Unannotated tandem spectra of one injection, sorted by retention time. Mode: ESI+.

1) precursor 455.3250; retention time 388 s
438.355: 3076, 437.366: 3230, 437.343: 10000, 437.325: 2139, 419.345: 2264, 419.331: 5073, 271.221: 2162, 254.211: 2058, 241.199: 1705, 187.148: 2246, 175.152: 3433, 173.133: 2008, 161.136: 2267, 114.091: 1726

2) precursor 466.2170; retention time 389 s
448.222: 1900, 407.266: 1651, 365.180: 1786, 328.124: 1360, 301.158: 1456, 281.078: 1651, 274.102: 1165, 249.180: 1602, 222.110: 2146, 159.077: 10000, 153.092: 1262, 149.022: 1383, 141.069: 3713, 112.118: 1140

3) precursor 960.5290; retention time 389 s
960.519: 723, 814.474: 1509, 616.417: 629, 616.391: 1702, 615.392: 606, 598.388: 2849, 597.385: 952, 476.394: 754, 441.364: 1091, 440.363: 10000, 439.360: 7285, 422.351: 2537, 421.351: 1984, 403.338: 939

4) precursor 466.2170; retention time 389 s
436.665: 2843, 409.106: 2488, 350.217: 2335, 337.203: 4112, 336.058: 2692, 292.714: 3147, 229.055: 6876, 229.044: 4633, 222.113: 10000, 167.159: 2792, 165.094: 5535, 159.077: 7919, 135.095: 2386, 125.105: 3350

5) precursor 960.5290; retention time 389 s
814.472: 1517, 616.394: 1093, 615.395: 875, 598.384: 1973, 597.377: 826, 458.372: 630, 441.366: 1437, 440.362: 10000, 439.358: 7007, 423.356: 501, 422.353: 2306, 421.346: 1624, 233.191: 437, 205.162: 524

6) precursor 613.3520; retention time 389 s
596.239: 5999, 587.448: 6768, 545.241: 7846, 421.373: 10000, 419.324: 8925, 368.986: 6310, 282.195: 7078, 271.066: 5912, 269.079: 8925, 266.210: 6310, 237.165: 8304, 201.182: 7385, 147.120: 5848, 109.108: 6461

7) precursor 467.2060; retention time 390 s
412.212: 2252, 386.834: 1709, 358.201: 1573, 337.196: 1980, 230.054: 3256, 229.064: 1913, 229.051: 10000, 222.111: 2633, 207.083: 1738, 207.068: 9826, 182.128: 2306, 171.006: 2431, 159.076: 3700, 149.024: 8140

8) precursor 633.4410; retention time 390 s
605.184: 1074, 573.232: 780, 571.406: 606, 551.107: 832, 526.822: 797, 502.237: 1611, 421.118: 750, 355.131: 676, 353.139: 762, 336.162: 1040, 329.150: 3906, 329.137: 10000, 112.110: 693, 69.038: 693

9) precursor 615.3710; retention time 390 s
597.368: 3653, 421.354: 10000, 329.136: 3655, 309.186: 5506, 247.206: 3315, 215.178: 5052, 189.168: 8725, 184.066: 3428, 177.168: 6856, 175.144: 3482, 173.130: 3934, 161.131: 4888, 137.105: 4381, 121.099: 5619

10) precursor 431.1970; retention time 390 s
414.184: 947, 349.278: 906, 331.189: 1804, 331.174: 10000, 273.132: 2017, 271.115: 892, 259.152: 1367, 257.044: 1279, 243.132: 906, 207.074: 1390, 207.064: 970, 149.023: 853, 97.038: 1043, 85.045: 1084

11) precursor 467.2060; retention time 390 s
382.352: 795, 281.128: 769, 230.056: 1186, 229.070: 1095, 229.048: 10000, 219.075: 769, 208.072: 893, 207.072: 2882, 207.061: 2019, 196.168: 952, 187.057: 1277, 171.009: 1030, 149.023: 2681, 141.067: 899

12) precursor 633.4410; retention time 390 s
625.365: 561, 617.275: 595, 605.185: 550, 530.311: 802, 519.228: 768, 517.296: 698, 456.196: 744, 449.686: 768, 436.716: 847, 329.139: 10000, 295.182: 630, 242.147: 630, 217.199: 870, 179.035: 584

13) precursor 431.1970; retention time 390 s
332.230: 818, 331.174: 10000, 297.039: 1140, 273.141: 855, 273.127: 1907, 259.164: 1420, 259.151: 1238, 257.056: 1641, 227.093: 760, 215.090: 1288, 135.082: 1348, 125.101: 847, 121.031: 1053, 112.111: 950

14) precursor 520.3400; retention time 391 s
499.734: 6060, 483.257: 5051, 481.083: 9115, 473.922: 5657, 421.124: 8687, 331.719: 5352, 275.209: 7475, 269.086: 5352, 266.131: 5149, 265.234: 5555, 207.072: 10000, 193.071: 7373, 149.024: 5485, 127.053: 6060

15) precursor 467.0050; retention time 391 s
450.252: 612, 438.746: 652, 438.733: 561, 410.836: 667, 230.055: 1520, 229.061: 1343, 229.048: 10000, 207.066: 6812, 196.170: 594, 192.110: 760, 171.005: 1309, 149.024: 4886, 141.065: 656, 117.091: 562

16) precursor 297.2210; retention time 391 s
241.113: 888, 199.044: 874, 180.141: 10000, 170.126: 985, 153.133: 917, 152.149: 4878, 152.141: 7686, 135.116: 2856, 114.091: 2751, 112.111: 1151, 100.119: 1505, 100.111: 1986, 95.083: 903, 93.072: 1049

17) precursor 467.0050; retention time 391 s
375.187: 1331, 317.074: 1571, 267.217: 1793, 230.047: 1202, 229.055: 3304, 229.045: 10000, 207.077: 3506, 207.063: 4567, 190.913: 1127, 171.016: 1090, 171.010: 2015, 171.002: 1817, 153.030: 1239, 149.026: 9225

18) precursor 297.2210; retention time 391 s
216.072: 992, 180.143: 7676, 180.134: 3816, 170.119: 804, 153.147: 969, 153.125: 1267, 152.145: 10000, 135.119: 2285, 107.087: 1543, 100.114: 4158, 98.103: 803, 97.104: 829, 83.085: 1055, 79.056: 1331

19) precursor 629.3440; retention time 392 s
629.342: 1572, 612.364: 784, 611.376: 732, 570.263: 618, 532.136: 790, 530.359: 663, 454.342: 3948, 453.355: 2157, 453.338: 2757, 453.323: 955, 436.327: 2883, 435.328: 10000, 414.129: 1368, 275.114: 583

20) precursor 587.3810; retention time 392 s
568.894: 2795, 545.171: 3980, 540.479: 2905, 483.306: 3873, 274.134: 3334, 265.106: 2795, 207.066: 5164, 191.128: 3711, 147.115: 2689, 147.100: 7045, 133.082: 4677, 103.074: 4691, 101.101: 7582, 89.062: 10000

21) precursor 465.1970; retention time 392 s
436.707: 3819, 384.013: 9365, 379.107: 4272, 320.245: 4673, 317.165: 4000, 307.152: 4728, 295.697: 9365, 281.112: 3910, 260.107: 4272, 250.072: 3819, 229.059: 5091, 207.066: 10000, 181.060: 7180, 95.085: 3726

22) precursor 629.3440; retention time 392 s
629.348: 1884, 611.355: 804, 581.805: 812, 454.349: 1351, 453.350: 1424, 453.334: 3507, 436.344: 1398, 436.326: 2315, 435.341: 3177, 435.325: 10000, 423.334: 1003, 418.245: 821, 414.129: 896, 335.244: 866

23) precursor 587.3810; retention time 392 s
567.956: 2856, 527.216: 5215, 466.708: 3600, 417.117: 2607, 378.162: 2793, 309.151: 3103, 257.151: 2731, 247.100: 2545, 196.184: 3353, 147.103: 10000, 133.084: 9436, 127.076: 2731, 103.078: 6479, 89.063: 6084

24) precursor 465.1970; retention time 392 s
448.288: 5631, 448.171: 5776, 384.682: 6900, 345.217: 5776, 318.055: 7184, 266.206: 5631, 254.210: 5631, 229.046: 9312, 207.074: 5776, 186.026: 10000, 135.121: 6056, 126.070: 8028, 83.089: 6480, 83.055: 6620

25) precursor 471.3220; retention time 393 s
471.321: 8345, 453.334: 8898, 442.220: 4286, 423.336: 5649, 328.131: 4806, 301.228: 5458, 301.215: 4154, 297.231: 6363, 247.171: 5077, 233.162: 4935, 219.173: 6169, 175.152: 10000, 150.132: 4215, 149.020: 5455

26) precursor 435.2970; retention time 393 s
405.315: 4383, 362.237: 4846, 309.106: 3999, 283.213: 5309, 271.118: 4153, 259.186: 5847, 254.208: 4771, 232.148: 5075, 213.085: 8766, 203.153: 4078, 199.139: 4846, 179.143: 10000, 175.148: 4187, 146.113: 4921

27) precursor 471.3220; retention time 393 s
454.339: 3723, 431.211: 4490, 431.039: 3118, 380.253: 2766, 373.134: 2816, 349.125: 10000, 305.140: 2616, 259.073: 2917, 247.181: 5757, 247.164: 4073, 207.114: 2616, 185.137: 3922, 175.155: 4073, 99.087: 2364

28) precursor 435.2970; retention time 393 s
435.299: 8770, 418.194: 5053, 417.082: 7115, 407.336: 5980, 396.158: 10000, 395.110: 6185, 388.352: 6290, 367.113: 5053, 353.232: 5360, 217.163: 7215, 173.133: 6805, 133.104: 5980, 114.092: 5155, 100.080: 6185

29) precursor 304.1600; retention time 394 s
276.200: 854, 197.071: 616, 185.136: 353, 177.089: 475, 159.090: 917, 159.079: 4050, 155.027: 2352, 148.047: 374, 142.125: 654, 135.081: 10000, 125.016: 548, 107.051: 665, 100.078: 406, 91.056: 385

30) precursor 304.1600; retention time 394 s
276.197: 691, 245.199: 588, 222.112: 766, 204.104: 729, 197.072: 4268, 165.093: 919, 160.090: 632, 159.082: 4099, 155.026: 5317, 140.105: 637, 136.085: 748, 135.082: 10000, 131.088: 539, 107.049: 594

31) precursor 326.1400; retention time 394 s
251.067: 635, 211.110: 569, 207.063: 1432, 195.077: 701, 167.098: 515, 155.131: 657, 149.024: 10000, 144.029: 635, 133.110: 580, 121.033: 613, 121.025: 953, 107.050: 833, 100.112: 1271, 99.030: 844

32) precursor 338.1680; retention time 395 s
330.076: 3839, 298.171: 3839, 216.108: 4188, 212.086: 8955, 211.098: 4767, 205.103: 3839, 194.160: 5698, 159.055: 4302, 157.072: 3722, 145.095: 3839, 145.009: 3839, 136.114: 10000, 135.071: 3606, 119.084: 3880

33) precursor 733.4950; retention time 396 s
718.425: 6429, 717.433: 6329, 715.294: 4796, 604.129: 4388, 587.673: 5204, 540.204: 6225, 508.210: 6941, 490.290: 6021, 347.216: 5612, 324.218: 4083, 303.208: 4287, 177.113: 8675, 100.113: 5104, 99.045: 10000

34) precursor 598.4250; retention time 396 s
581.433: 2819, 580.442: 6715, 467.353: 7088, 466.374: 5787, 466.358: 2670, 397.320: 4072, 397.303: 3904, 297.216: 3693, 284.222: 10000, 283.247: 4340, 283.234: 7200, 267.217: 3499, 266.212: 9821, 114.090: 2729

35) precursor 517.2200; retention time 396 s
498.225: 10000, 482.261: 6307, 481.119: 5427, 471.365: 5281, 461.153: 7630, 461.135: 6307, 459.786: 5724, 407.250: 6307, 377.038: 5281, 364.841: 7630, 200.117: 5578, 195.839: 7922, 125.065: 6161, 100.086: 6016

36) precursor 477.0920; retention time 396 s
473.174: 6910, 459.748: 7055, 437.350: 7790, 418.301: 9848, 395.118: 7304, 328.178: 6764, 307.153: 6175, 297.138: 6618, 283.080: 6175, 227.050: 7942, 222.176: 7644, 222.166: 6029, 206.128: 8822, 149.025: 10000

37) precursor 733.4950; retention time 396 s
717.435: 10000, 581.586: 4899, 513.325: 8778, 489.290: 3811, 461.150: 3470, 450.245: 4967, 291.134: 3607, 267.019: 8370, 177.119: 3743, 134.102: 2585, 133.094: 6517, 133.088: 2525, 99.055: 4149, 99.042: 4011

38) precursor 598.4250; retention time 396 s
580.436: 4806, 577.304: 3301, 467.361: 7210, 467.347: 4375, 466.366: 6338, 451.291: 2905, 414.329: 3961, 397.311: 10000, 301.255: 3358, 284.227: 7540, 283.238: 6382, 266.213: 5867, 265.234: 3169, 166.120: 3213

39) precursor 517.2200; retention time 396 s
517.213: 10000, 481.089: 4214, 436.213: 3767, 417.745: 4125, 415.186: 5917, 390.181: 4483, 380.832: 4664, 349.096: 4664, 337.120: 4575, 303.183: 6189, 265.116: 4753, 199.100: 3767, 153.102: 4125, 100.120: 5650

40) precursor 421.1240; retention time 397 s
335.112: 791, 278.072: 787, 277.073: 8462, 247.098: 2605, 207.067: 9590, 191.069: 659, 190.062: 916, 190.053: 522, 189.057: 7598, 150.027: 575, 149.025: 10000, 133.032: 560, 129.053: 575, 127.040: 836

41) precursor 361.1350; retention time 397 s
344.203: 9440, 334.297: 5289, 321.145: 6726, 321.130: 10000, 317.208: 3022, 288.157: 2806, 275.095: 4485, 263.176: 5336, 214.215: 2698, 213.196: 2645, 162.983: 3776, 160.087: 2913, 147.121: 2589, 138.133: 2535

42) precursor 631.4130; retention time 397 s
627.800: 4025, 515.214: 3051, 504.326: 2727, 397.051: 3311, 296.192: 2791, 267.074: 5323, 191.135: 2856, 147.109: 3032, 147.099: 7568, 133.085: 3669, 131.073: 4740, 103.075: 10000, 89.061: 5778, 87.084: 3831

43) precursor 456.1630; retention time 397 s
421.153: 1108, 416.319: 383, 367.030: 507, 355.154: 277, 335.105: 338, 277.071: 906, 266.110: 1086, 265.109: 10000, 259.139: 268, 207.068: 3069, 189.056: 420, 189.049: 331, 149.028: 376, 149.021: 319

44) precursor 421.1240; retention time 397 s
335.113: 1588, 278.075: 1489, 277.072: 6621, 265.111: 800, 247.100: 4561, 208.073: 534, 207.067: 10000, 191.071: 659, 189.057: 6167, 157.051: 988, 150.029: 566, 149.033: 1906, 149.024: 9004, 133.029: 519

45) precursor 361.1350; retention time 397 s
344.214: 4573, 326.283: 6358, 321.147: 5178, 305.224: 5129, 285.162: 5686, 283.237: 4907, 279.076: 5129, 234.155: 6843, 182.149: 4907, 177.173: 4795, 138.122: 4907, 135.080: 4684, 121.103: 4907, 100.113: 10000

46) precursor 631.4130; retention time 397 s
631.422: 8146, 530.147: 5305, 504.192: 5663, 480.274: 6508, 419.230: 6267, 402.199: 5545, 370.171: 5422, 349.215: 5182, 303.741: 7112, 147.099: 10000, 145.090: 5182, 133.089: 9278, 103.076: 6385, 89.056: 6144

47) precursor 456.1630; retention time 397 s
335.122: 707, 317.240: 766, 277.076: 690, 277.066: 782, 266.121: 964, 266.106: 496, 265.107: 10000, 247.107: 738, 247.098: 543, 208.070: 1112, 207.080: 999, 207.066: 3618, 149.025: 1326, 144.076: 537

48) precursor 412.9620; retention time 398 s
394.980: 2964, 286.089: 876, 268.081: 492, 267.068: 750, 258.089: 1779, 207.065: 3479, 189.053: 709, 163.040: 2399, 150.069: 4548, 149.024: 10000, 148.057: 676, 137.025: 3450, 121.031: 432, 107.051: 510

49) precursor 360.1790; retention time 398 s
319.143: 7501, 300.195: 6842, 262.157: 6316, 261.202: 6842, 261.102: 7004, 257.233: 7895, 195.121: 10000, 191.130: 6449, 175.082: 8288, 168.055: 5656, 164.080: 7895, 145.104: 8028, 121.105: 5920, 121.067: 5393

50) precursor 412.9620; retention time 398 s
394.978: 2463, 286.084: 657, 268.080: 667, 267.072: 557, 258.095: 655, 207.068: 5195, 189.058: 896, 163.041: 1962, 150.069: 2708, 149.063: 452, 149.024: 10000, 137.023: 2285, 135.046: 1124, 107.051: 563

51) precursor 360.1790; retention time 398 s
319.149: 6797, 279.213: 10000, 279.201: 5864, 266.212: 6018, 261.174: 5047, 260.189: 6261, 257.247: 7572, 226.073: 6797, 208.136: 4272, 201.089: 5920, 198.127: 4563, 138.099: 5630, 95.083: 8161, 91.054: 5532

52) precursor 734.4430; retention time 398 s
717.454: 1254, 717.428: 4336, 674.307: 2529, 524.313: 1163, 503.320: 1250, 319.215: 1541, 269.085: 1744, 205.109: 2209, 157.127: 1309, 133.085: 1744, 118.063: 2035, 117.056: 3022, 99.046: 10000, 89.058: 1337

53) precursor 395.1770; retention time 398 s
377.153: 4176, 359.229: 7386, 355.161: 10000, 351.153: 4604, 337.193: 4604, 314.176: 4496, 314.076: 9853, 297.080: 4927, 268.096: 8136, 267.078: 5137, 229.096: 6960, 212.107: 5032, 196.178: 8777, 157.109: 4389

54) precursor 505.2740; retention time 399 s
449.160: 5615, 447.322: 6140, 447.270: 3860, 403.296: 3510, 392.333: 10000, 362.186: 4913, 341.264: 4297, 317.139: 3510, 255.058: 3420, 247.185: 4913, 232.160: 6840, 229.045: 3821, 226.219: 4035, 162.194: 5615

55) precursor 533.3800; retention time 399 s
495.109: 4420, 492.258: 6279, 481.238: 4071, 464.197: 7094, 429.174: 10000, 400.273: 5468, 393.277: 5000, 374.215: 5352, 354.905: 4536, 276.123: 5699, 259.110: 4652, 219.090: 4189, 135.079: 5699, 99.044: 5000

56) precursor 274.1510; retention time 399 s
204.990: 923, 193.174: 10000, 193.163: 2903, 192.066: 1354, 175.082: 1794, 175.073: 1478, 158.066: 1019, 157.065: 3667, 139.072: 923, 110.074: 1654, 109.080: 1000, 98.026: 1077, 94.068: 2788, 70.069: 942

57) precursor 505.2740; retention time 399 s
476.746: 1268, 432.750: 1639, 431.225: 1895, 392.341: 2807, 392.321: 10000, 367.274: 1917, 362.160: 1299, 331.107: 1639, 293.964: 1299, 265.105: 1391, 261.119: 1577, 207.066: 1670, 190.079: 1577, 137.062: 1516

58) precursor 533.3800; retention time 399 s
516.346: 2904, 516.301: 3850, 516.239: 5654, 515.378: 3040, 507.340: 2611, 506.346: 2701, 497.315: 3243, 492.758: 2701, 488.350: 5473, 433.210: 7364, 360.104: 3310, 222.040: 2634, 191.104: 3040, 183.090: 10000

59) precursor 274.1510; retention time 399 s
257.028: 953, 231.048: 806, 193.173: 10000, 192.073: 1124, 191.004: 757, 175.132: 1564, 175.120: 1197, 175.075: 1661, 169.107: 709, 157.063: 2125, 155.087: 1393, 145.098: 1050, 138.066: 1295, 111.095: 3152

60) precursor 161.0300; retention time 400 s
146.047: 477, 146.034: 881, 131.045: 527, 119.058: 274, 118.043: 10000, 116.060: 325, 103.058: 815, 102.042: 222, 91.054: 482, 90.049: 1300, 90.043: 922, 89.041: 2196, 79.057: 401, 77.039: 283

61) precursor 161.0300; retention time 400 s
147.088: 240, 146.036: 1886, 133.064: 392, 131.050: 325, 119.046: 472, 118.042: 10000, 105.076: 367, 91.054: 357, 90.052: 518, 90.045: 1521, 89.039: 1816, 79.062: 347, 79.054: 326, 77.041: 350

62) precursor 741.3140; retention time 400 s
741.321: 344, 508.362: 117, 462.151: 1973, 462.117: 126, 461.205: 114, 461.143: 10000, 303.182: 129, 303.169: 320

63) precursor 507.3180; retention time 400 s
490.342: 5845, 490.326: 8689, 490.257: 8613, 490.222: 10000, 477.180: 5845, 461.287: 6001, 393.326: 7695, 392.151: 5538, 333.133: 6308, 311.093: 5076, 269.085: 6770, 245.092: 5386, 189.940: 5231, 137.060: 6922

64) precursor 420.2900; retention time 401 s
420.288: 9404, 282.229: 1553, 277.070: 5343, 275.120: 1739, 265.127: 2792, 259.121: 1615, 247.108: 4129, 247.086: 2609, 207.075: 4536, 207.061: 4796, 189.056: 3695, 186.171: 3199, 149.024: 10000, 123.124: 1925

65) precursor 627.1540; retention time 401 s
577.729: 720, 489.940: 720, 479.141: 1006, 413.123: 3114, 348.218: 759, 347.188: 789, 303.171: 1988, 266.109: 872, 265.108: 3613, 230.050: 1121, 229.051: 10000, 207.074: 1066, 207.065: 2259, 171.011: 1398

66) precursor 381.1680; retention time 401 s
381.168: 3154, 341.189: 3088, 340.187: 10000, 335.161: 5906, 299.189: 3827, 282.185: 6307, 281.099: 4295, 213.137: 3759, 207.110: 5573, 207.065: 2818, 163.116: 3022, 149.096: 3288, 149.033: 2685, 109.072: 2752

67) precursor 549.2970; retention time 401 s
505.290: 5911, 468.194: 5796, 361.217: 5681, 349.154: 6818, 326.072: 5342, 309.074: 5115, 305.123: 10000, 281.193: 5115, 277.120: 5227, 269.104: 5115, 149.039: 5454, 139.001: 5681, 121.102: 5569, 103.075: 6476

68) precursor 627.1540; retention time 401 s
587.197: 613, 564.631: 844, 546.110: 625, 511.282: 602, 450.729: 983, 413.121: 2292, 395.082: 706, 265.110: 824, 248.100: 763, 247.094: 659, 230.061: 590, 229.051: 10000, 207.069: 1631, 149.020: 627

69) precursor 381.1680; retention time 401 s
363.193: 2402, 363.179: 3247, 340.189: 10000, 293.138: 2598, 282.171: 2922, 273.157: 3376, 207.121: 3572, 207.073: 2402, 204.142: 2793, 166.107: 2856, 123.084: 3311, 109.061: 2793, 91.056: 2208, 89.060: 3181

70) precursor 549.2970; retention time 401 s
518.769: 3750, 514.551: 3521, 513.255: 5566, 478.282: 4318, 468.183: 10000, 458.166: 3408, 407.340: 3408, 401.192: 3634, 374.104: 4203, 229.043: 4771, 186.159: 4545, 151.082: 4771, 136.053: 3634, 123.050: 3408

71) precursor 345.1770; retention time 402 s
304.182: 6478, 304.164: 10000, 287.194: 3445, 286.134: 1497, 263.149: 1914, 263.078: 1880, 246.109: 1428, 230.119: 2636, 217.087: 1636, 202.125: 1393, 148.043: 4323, 148.036: 2849, 147.087: 1532, 116.072: 1810

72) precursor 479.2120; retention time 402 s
406.205: 2365, 398.254: 1756, 373.106: 2007, 322.168: 3153, 321.181: 2599, 321.168: 7211, 269.157: 1792, 265.109: 10000, 209.079: 1792, 207.066: 2114, 189.055: 2078, 181.064: 6648, 181.055: 4553, 170.117: 2544

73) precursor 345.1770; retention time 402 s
305.190: 1869, 304.189: 2722, 304.176: 5732, 304.162: 2553, 245.131: 1574, 230.118: 7609, 194.109: 3574, 181.140: 1475, 161.109: 1902, 148.053: 2132, 148.041: 10000, 133.028: 2591, 121.083: 1869, 105.077: 1771

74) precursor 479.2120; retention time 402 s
398.033: 2626, 390.194: 4066, 371.764: 2555, 321.166: 10000, 265.111: 4498, 256.152: 2556, 247.096: 2842, 207.080: 5900, 207.066: 3346, 181.058: 3814, 170.121: 4551, 170.115: 3934, 149.027: 4462, 145.034: 3382

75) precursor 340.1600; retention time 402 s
340.156: 5820, 310.263: 6717, 281.054: 9554, 242.111: 6270, 224.241: 6717, 214.083: 5073, 207.102: 5073, 183.107: 4927, 180.011: 5223, 165.088: 7910, 128.059: 5223, 119.081: 6867, 114.101: 4927, 112.122: 10000

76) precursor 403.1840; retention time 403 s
403.178: 7940, 388.105: 4743, 386.213: 10000, 386.184: 6803, 338.142: 4330, 294.224: 6289, 252.137: 6289, 199.040: 8660, 188.069: 4021, 139.024: 6184, 138.134: 4431, 125.065: 4431, 112.115: 7115, 100.121: 5362

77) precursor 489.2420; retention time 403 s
480.254: 7765, 462.243: 4218, 460.253: 6788, 413.990: 7153, 408.119: 4310, 403.183: 4126, 401.964: 4034, 366.100: 6327, 363.163: 4218, 251.112: 5501, 229.068: 3761, 228.160: 4768, 210.158: 10000, 154.159: 4218

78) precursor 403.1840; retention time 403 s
386.246: 10000, 325.085: 6562, 316.112: 6264, 303.158: 8954, 300.193: 5819, 267.177: 5369, 266.233: 7311, 265.143: 7012, 264.134: 4924, 247.056: 7012, 227.184: 7760, 162.135: 7907, 158.017: 5223, 133.044: 5819

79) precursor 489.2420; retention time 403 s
489.247: 10000, 480.764: 2993, 480.265: 5654, 461.739: 2051, 460.763: 2518, 460.247: 2540, 458.764: 1771, 445.285: 1677, 389.175: 2424, 363.085: 1896, 333.180: 1616, 249.079: 1461, 205.049: 2580, 193.126: 1492

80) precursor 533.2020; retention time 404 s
533.202: 9027, 524.785: 4690, 516.280: 5925, 475.211: 4514, 433.203: 6192, 331.749: 10000, 265.104: 4867, 262.089: 5396, 229.055: 7341, 216.143: 4247, 207.081: 3716, 183.164: 3892, 176.077: 5310, 149.029: 5043

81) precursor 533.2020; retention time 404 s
504.257: 5201, 498.257: 4799, 497.291: 5067, 480.241: 6269, 450.219: 4669, 441.738: 5867, 389.208: 5469, 318.042: 10000, 309.137: 5469, 232.052: 4401, 228.187: 6533, 171.105: 6135, 154.126: 4401, 114.091: 8534

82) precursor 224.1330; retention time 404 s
209.125: 2554, 209.115: 1384, 208.111: 1522, 206.086: 1488, 194.106: 1384, 194.097: 1613, 192.096: 1107, 141.960: 1349, 137.963: 1437, 132.984: 1072, 101.954: 1730, 101.948: 1315, 97.971: 10000, 97.016: 1281

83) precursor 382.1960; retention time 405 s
382.197: 10000, 341.151: 7493, 279.176: 6422, 265.190: 7493, 245.203: 7189, 241.057: 7493, 240.127: 7647, 221.118: 6119, 182.159: 5965, 167.128: 5965, 167.083: 7035, 156.110: 7951, 119.085: 6119, 100.110: 6880

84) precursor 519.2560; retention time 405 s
492.216: 1038, 478.255: 1060, 477.228: 1876, 433.246: 1745, 421.178: 972, 419.228: 10000, 404.193: 1435, 403.177: 1369, 390.183: 1214, 279.132: 2143, 267.173: 1369, 193.063: 1369, 133.097: 1303, 112.120: 2141

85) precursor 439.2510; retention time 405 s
421.362: 4395, 421.233: 6376, 404.223: 10000, 403.263: 5429, 323.126: 6376, 307.110: 4309, 265.136: 3966, 257.141: 3620, 208.172: 3966, 201.154: 3966, 189.080: 3534, 133.112: 3966, 101.057: 3620, 87.047: 5342

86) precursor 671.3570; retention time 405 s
626.202: 1314, 617.381: 1314, 496.352: 2091, 495.353: 10000, 437.723: 1523, 417.074: 1642, 408.114: 1662, 407.242: 2120, 386.191: 1314, 374.218: 1434, 374.199: 2479, 363.207: 1853, 287.169: 4358, 287.035: 1523

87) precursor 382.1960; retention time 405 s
335.140: 7251, 317.357: 6377, 296.077: 4875, 281.171: 4751, 240.081: 4500, 223.107: 5498, 219.140: 5498, 199.121: 10000, 187.033: 6748, 181.092: 4500, 155.087: 6748, 133.087: 4751, 121.090: 6377, 108.062: 5625

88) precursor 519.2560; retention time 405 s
510.769: 2946, 502.182: 2992, 479.170: 2471, 433.268: 5748, 433.237: 2850, 419.237: 5780, 419.221: 10000, 403.179: 3231, 361.216: 2090, 337.210: 2090, 265.118: 4101, 265.102: 2755, 241.155: 2139, 181.106: 2232

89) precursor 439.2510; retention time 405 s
439.246: 10000, 422.236: 4753, 403.218: 3474, 398.770: 3178, 323.234: 3252, 295.251: 2883, 287.124: 6875, 285.207: 3401, 207.080: 3401, 202.128: 2587, 157.048: 2808, 107.082: 4141, 101.064: 4880, 101.057: 6207

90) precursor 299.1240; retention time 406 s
257.176: 669, 253.081: 758, 217.077: 10000, 172.037: 669, 157.995: 565, 151.043: 654, 145.102: 565, 114.095: 876, 101.041: 2786, 101.034: 9805, 83.087: 1396, 81.076: 1794, 81.066: 1685, 79.052: 921

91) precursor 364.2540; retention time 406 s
347.180: 565, 324.139: 1727, 323.133: 10000, 285.159: 2131, 265.190: 997, 259.194: 696, 250.187: 645, 235.139: 666, 183.119: 635, 159.120: 625, 135.117: 696, 135.042: 584, 100.114: 3943, 83.097: 584

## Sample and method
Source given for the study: cover crops
Preparation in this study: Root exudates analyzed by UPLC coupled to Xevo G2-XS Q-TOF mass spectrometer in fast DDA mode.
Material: root exudate
Project: CoverCrop RootExudates LCMS/MS DDA
MassIVE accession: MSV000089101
